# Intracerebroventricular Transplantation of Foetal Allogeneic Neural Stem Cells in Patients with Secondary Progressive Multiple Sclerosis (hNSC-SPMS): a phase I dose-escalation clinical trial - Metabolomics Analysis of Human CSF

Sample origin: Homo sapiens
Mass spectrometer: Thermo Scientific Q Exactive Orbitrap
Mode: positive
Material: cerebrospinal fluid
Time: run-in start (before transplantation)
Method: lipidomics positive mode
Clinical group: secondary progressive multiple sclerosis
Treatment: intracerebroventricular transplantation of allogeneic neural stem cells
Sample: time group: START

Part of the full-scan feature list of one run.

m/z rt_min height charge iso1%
151.024 1.58 3.7e6 1 3
285.100 1.58 2.5e6 - -
226.042 1.58 2.3e6 1 9
192.050 1.58 2.1e6 1 3
406.138 1.58 1.9e6 1 35
287.079 1.58 1.6e6 - -
193.071 1.58 1.2e6 1 6
267.090 1.58 9.7e5 - -
289.059 1.58 8.5e5 - -
253.128 1.58 8.1e5 1 6
249.057 1.58 6.5e5 1 12
174.040 1.58 6.4e5 - -
471.102 1.58 5.1e5 1 37
171.014 1.58 4.4e5 - -
212.081 1.58 4.1e5 - -
153.003 1.58 3.7e5 - -
230.000 1.58 3.3e5 - -
194.030 1.58 3.2e5 - -
303.055 1.58 3.1e5 - -
133.013 1.58 3.0e5 - -
411.093 1.60 1.4e7 1 29
427.067 1.60 2.1e6 1 29
434.169 1.60 5.7e5 - -
393.105 1.60 4.4e5 1 16
373.080 1.60 4.0e5 - -
357.300 1.60 3.2e5 1 21
408.117 1.62 1.9e6 1 29
403.127 1.62 1.6e6 1 30
391.090 1.62 1.4e6 1 29
355.284 1.62 1.4e6 1 22
237.079 1.62 1.2e6 - -
359.028 1.62 6.9e5 1 26
395.276 1.62 6.1e5 1 21
433.138 1.62 6.1e5 1 28
425.109 1.62 5.2e5 1 25
420.153 1.62 5.2e5 1 27
357.050 1.62 2.8e5 1 28
558.134 1.73 9.9e5 - -
630.173 1.73 4.9e5 1 56
671.199 1.73 3.5e5 1 63
654.331 1.79 1.9e6 1 37
637.304 1.79 1.7e6 1 36
695.358 1.79 8.6e5 - -
353.266 1.79 8.4e5 - -
313.273 1.79 5.1e5 1 22
331.284 1.79 2.8e5 - -
371.101 1.83 2.2e8 1 37
554.175 1.83 1.6e8 1 51
355.070 1.83 3.5e7 1 27
537.149 1.83 3.4e7 1 48
519.139 1.83 1.5e7 1 47
595.202 1.83 1.1e7 1 51
559.131 1.83 1.1e7 1 48
315.093 1.83 3.6e6 - -
575.105 1.83 3.2e6 1 50
375.093 1.83 2.2e6 1 19
582.207 1.83 2.0e6 1 48
503.107 1.83 1.7e6 1 45
224.067 1.83 1.4e6 - -
316.092 1.83 7.2e5 - -
266.998 1.83 6.6e5 - -
568.192 1.83 5.9e5 1 49
147.066 1.83 5.5e5 - -
341.053 1.83 4.8e5 - -
317.089 1.83 4.2e5 - -
581.115 1.83 3.4e5 - -
125.100 1.83 3.1e5 - -
370.900 1.83 2.9e5 - -
618.101 1.85 1.0e6 1 43
405.106 1.87 3.7e5 - -
285.242 1.89 3.3e5 - -
325.235 1.89 2.8e5 - -
463.130 1.91 1.1e8 1 44
297.082 1.91 9.6e7 1 21
223.063 1.91 8.3e7 - -
445.120 1.91 7.8e7 1 39
299.061 1.91 4.0e7 - -
281.051 1.91 2.3e7 - -
485.112 1.91 1.8e7 1 39
341.108 1.91 1.7e7 1 22
225.043 1.91 1.5e7 - -
209.102 1.91 1.4e7 1 5
224.063 1.91 1.1e7 1 8
429.088 1.91 9.8e6 1 36
225.060 1.91 8.5e6 1 4
300.061 1.91 7.5e6 - -
322.077 1.91 7.3e6 - -
149.045 1.91 7.1e6 1 3
167.055 1.91 6.5e6 1 4
283.121 1.91 6.1e6 - -
191.092 1.91 5.6e6 1 6
301.058 1.91 5.2e6 - -
227.022 1.91 4.5e6 1 2
248.059 1.91 4.0e6 1 2
282.050 1.91 3.9e6 1 8
190.071 1.91 3.7e6 1 5
501.086 1.91 3.7e6 1 37
251.149 1.91 3.3e6 1 6
241.074 1.91 3.3e6 1 2
211.082 1.91 3.2e6 - -
283.047 1.91 3.1e6 - -
207.032 1.91 2.7e6 1 4
250.038 1.91 2.6e6 - -
229.001 1.91 2.5e6 - -
521.183 1.91 2.5e6 1 35
151.024 1.91 2.4e6 1 3
467.125 1.91 2.3e6 1 26
226.042 1.91 2.1e6 1 6
283.030 1.91 2.1e6 - -
264.090 1.91 1.9e6 - -
169.035 1.91 1.8e6 - -
508.189 1.91 1.6e6 1 46
323.077 1.91 1.4e6 - -
227.039 1.91 1.4e6 - -
449.114 1.91 1.4e6 1 21
287.079 1.91 1.3e6 - -
338.109 1.91 1.3e6 1 18
192.050 1.91 1.3e6 - -
210.102 1.91 1.3e6 - -
252.017 1.91 1.2e6 - -
324.074 1.91 9.3e5 1 23
462.146 1.91 9.0e5 - -
267.090 1.91 8.8e5 - -
269.069 1.91 8.7e5 - -
168.055 1.91 7.9e5 - -
193.071 1.91 7.6e5 - -
357.140 1.91 7.5e5 1 27
228.021 1.91 7.2e5 1 7
150.044 1.91 6.4e5 - -
268.978 1.91 6.4e5 - -
302.057 1.91 6.2e5 - -
289.059 1.91 6.2e5 - -
227.113 1.91 6.0e5 - -
249.057 1.91 5.3e5 - -
271.048 1.91 4.7e5 - -
192.091 1.91 4.7e5 - -
179.877 1.91 4.6e5 - -
285.009 1.91 4.5e5 - -
284.029 1.91 3.8e5 - -
242.073 1.91 3.8e5 - -
343.089 1.91 3.8e5 - -
174.040 1.91 3.4e5 - -
171.014 1.91 3.3e5 - -
285.027 1.91 3.2e5 - -
208.032 1.91 3.0e5 - -
267.034 1.91 3.0e5 - -
213.061 1.91 2.8e5 - -
230.001 1.91 2.8e5 - -
266.069 1.91 2.8e5 - -
286.099 1.91 2.8e5 - -
230.998 1.91 2.8e5 - -
265.089 1.91 2.8e5 - -
252.148 1.91 2.8e5 - -
303.055 1.91 2.7e5 - -
212.081 1.91 2.7e5 - -
494.172 1.93 6.2e6 1 35
477.146 1.93 2.1e6 1 34
237.079 1.93 1.6e6 - -
540.124 1.93 7.8e5 1 47
284.120 1.93 7.1e5 1 19
524.098 1.93 3.4e5 - -
704.190 1.95 4.0e5 1 67
480.157 1.97 3.9e7 1 42
505.177 1.97 5.8e6 1 39
415.036 1.97 3.0e6 1 35
507.095 1.97 1.3e6 1 32
359.028 1.97 9.9e5 1 24
447.100 1.97 8.9e5 1 32
523.185 1.97 8.9e5 1 37
484.151 1.97 8.3e5 - -
545.120 1.97 6.7e5 1 53
489.145 1.97 6.1e5 1 40
341.017 1.97 5.7e5 1 21
547.224 1.97 5.2e5 1 51
486.145 1.97 5.2e5 1 40
433.138 1.97 4.6e5 1 33
391.090 1.97 4.0e5 - -
487.166 1.97 3.5e5 - -
475.094 1.97 3.3e5 1 36
561.097 1.97 3.0e5 1 35
431.068 1.99 1.0e6 1 31
403.127 2.01 1.4e6 1 26
690.140 2.01 1.2e6 1 55
425.109 2.01 4.4e5 - -
449.079 2.01 3.4e5 1 33
589.327 2.01 3.1e5 1 49
628.194 2.05 1.1e8 1 58
669.220 2.05 1.3e7 1 60
633.149 2.05 5.2e6 1 55
611.168 2.05 4.7e6 1 51
593.157 2.05 2.9e6 1 55
558.135 2.08 1.2e6 - -
654.331 2.14 2.3e6 1 30
637.304 2.14 1.8e6 1 36
614.143 2.14 9.8e5 1 56
149.023 2.14 9.0e5 - -
695.357 2.14 6.2e5 1 39
568.191 2.16 8.0e6 1 50
581.114 2.16 3.1e5 1 56
371.101 2.18 2.3e8 1 36
554.176 2.18 1.8e8 1 51
537.149 2.18 3.8e7 1 50
519.139 2.18 1.9e7 1 46
595.202 2.18 1.2e7 1 51
559.131 2.18 1.1e7 1 48
415.127 2.18 4.6e6 1 30
315.093 2.18 4.0e6 - -
575.105 2.18 2.9e6 1 46
503.107 2.18 2.5e6 1 35
582.207 2.18 1.5e6 1 59
224.067 2.18 1.1e6 - -
316.092 2.18 8.1e5 - -
317.089 2.18 5.3e5 - -
341.053 2.18 4.5e5 - -
376.094 2.18 4.4e5 - -
359.062 2.18 3.7e5 - -
536.165 2.18 3.4e5 - -
281.043 2.18 2.8e5 - -
632.171 2.20 1.6e6 - -
523.097 2.20 1.2e6 - -
635.127 2.20 8.7e5 1 53
618.101 2.20 7.6e5 1 47
313.273 2.20 6.1e5 1 21
583.154 2.20 3.4e5 1 51
579.102 2.20 3.3e5 1 43
525.095 2.20 3.2e5 - -
613.145 2.20 3.0e5 - -
331.284 2.20 2.9e5 - -
353.266 2.22 8.4e5 1 25
702.213 2.24 1.7e7 1 64
743.239 2.24 3.7e6 1 66
707.168 2.24 7.6e5 1 64
723.143 2.24 3.3e5 1 72
667.176 2.24 2.9e5 - -
446.120 2.28 1.1e7 - -
494.173 2.28 7.7e6 1 42
477.146 2.28 3.4e6 1 40
338.341 2.28 1.9e6 1 25
237.079 2.28 1.9e6 - -
499.128 2.28 8.2e5 1 38
524.097 2.28 4.8e5 - -
535.199 2.28 3.9e5 1 40
505.086 2.28 3.5e5 1 40
540.124 2.30 9.7e5 1 39
463.130 2.34 3.5e7 1 42
480.157 2.34 3.3e7 1 43
505.177 2.34 8.0e6 1 45
429.088 2.34 6.3e6 1 37
485.112 2.34 6.0e6 1 38
415.036 2.34 3.2e6 1 35
690.140 2.34 1.5e6 1 61
523.188 2.34 1.3e6 1 38
359.028 2.34 1.0e6 1 25
507.095 2.34 1.0e6 1 45
501.086 2.34 9.5e5 1 38
547.224 2.34 9.4e5 1 37
484.151 2.34 7.3e5 - -
447.099 2.34 7.3e5 1 33
489.146 2.34 7.1e5 1 46
467.124 2.34 6.9e5 1 25
545.120 2.34 6.3e5 1 47
486.146 2.34 5.9e5 1 48
433.138 2.34 5.9e5 1 27
487.167 2.34 4.7e5 1 35
391.090 2.34 4.3e5 1 32
475.094 2.34 4.2e5 1 33
605.178 2.34 3.6e5 1 47
326.965 2.34 3.1e5 1 25
642.209 2.36 1.6e6 1 56
628.194 2.38 1.2e8 1 59
669.220 2.38 1.3e7 1 58
611.168 2.38 5.4e6 1 48
633.149 2.38 5.1e6 1 60
593.157 2.38 3.1e6 - -
594.158 2.38 2.0e6 1 58
649.123 2.38 1.5e6 1 52
656.226 2.38 7.6e5 1 55
577.126 2.38 4.4e5 1 42
242.073 2.38 3.0e5 - -
776.231 2.40 1.4e6 1 61
817.257 2.40 5.1e5 - -
819.257 2.40 3.3e5 - -
284.295 2.42 6.4e5 1 18
568.191 2.49 1.2e7 1 52
609.218 2.49 1.6e6 1 50
614.143 2.49 1.2e6 1 55
573.147 2.49 3.8e5 1 52
551.165 2.49 3.0e5 1 43
630.174 2.53 6.4e6 1 57
595.136 2.53 1.3e6 1 55
635.129 2.53 1.2e6 1 56
523.097 2.53 9.1e5 1 45
449.337 2.53 6.6e5 1 28
583.155 2.53 5.3e5 1 44
671.199 2.53 5.0e5 1 59
655.194 2.53 3.6e5 1 62
613.146 2.53 3.5e5 - -
563.074 2.53 2.9e5 1 49
579.105 2.53 2.9e5 1 52
475.003 2.53 2.9e5 1 38
702.213 2.55 2.5e7 1 67
743.239 2.55 8.0e6 1 69
391.284 2.55 6.4e6 1 26
413.266 2.55 1.6e6 1 24
149.023 2.55 1.5e6 1 9
707.168 2.55 9.5e5 1 66
279.159 2.55 9.3e5 1 20
209.081 2.55 7.0e5 1 14
191.070 2.55 6.3e5 1 13
667.176 2.55 5.1e5 1 66
167.034 2.55 4.0e5 1 7
478.389 2.55 3.8e5 1 35
723.142 2.55 3.2e5 1 67
691.140 2.57 5.2e5 - -
371.315 2.57 4.0e5 1 25
338.342 2.66 2.6e6 1 23
642.210 2.66 2.1e6 1 56
683.237 2.66 6.8e5 1 58
631.194 2.66 3.0e5 1 38
776.232 2.70 1.7e6 1 74
817.258 2.70 1.4e6 1 76
762.180 2.77 4.7e5 1 72
244.139 3.03 7.5e5 1 13
263.170 3.14 6.6e5 - -
200.060 3.14 5.8e5 1 8
203.113 3.16 1.3e6 - -
663.454 3.18 3.8e5 1 47
721.507 3.18 2.9e5 1 48
219.091 3.22 4.2e5 - -
399.178 3.64 3.3e5 1 24
191.107 4.11 4.3e5 - -
419.243 4.14 3.7e5 - -
376.212 4.22 1.9e6 - -
209.117 4.22 1.5e6 - -
256.263 4.22 1.1e6 1 17
284.295 4.22 6.8e5 - -
395.226 4.31 4.9e5 - -
377.215 4.31 4.4e5 - -
359.205 4.31 3.7e5 - -
155.154 4.42 2.9e5 - -
358.201 4.48 1.6e6 - -
484.270 4.48 7.6e5 - -
418.259 4.48 6.0e5 - -
183.186 4.50 5.4e5 - -
197.201 4.59 7.6e5 - -
436.270 4.64 8.6e5 - -
478.317 4.64 5.2e5 1 32
466.259 4.64 3.8e5 - -
418.259 4.68 6.0e5 - -
377.196 4.68 3.4e5 - -
394.223 4.72 2.1e6 - -
200.060 4.77 1.1e6 1 8
219.091 4.77 1.0e6 1 13
132.138 4.77 5.6e5 1 8
345.125 4.77 4.8e5 1 33
260.117 4.77 4.8e5 1 10
202.093 4.77 3.9e5 - -
361.102 4.77 3.8e5 - -
279.148 4.77 3.7e5 1 15
177.044 4.77 2.9e5 - -
203.113 4.79 2.3e6 1 9
184.082 4.79 1.6e6 1 3
263.171 4.79 1.1e6 1 16
244.140 4.79 9.5e5 1 13
199.999 4.79 3.8e5 - -
218.033 4.79 3.8e5 - -
159.019 4.79 3.3e5 - -
219.030 4.79 3.1e5 - -
199.002 4.81 8.6e5 1 5
139.988 4.81 3.7e5 - -
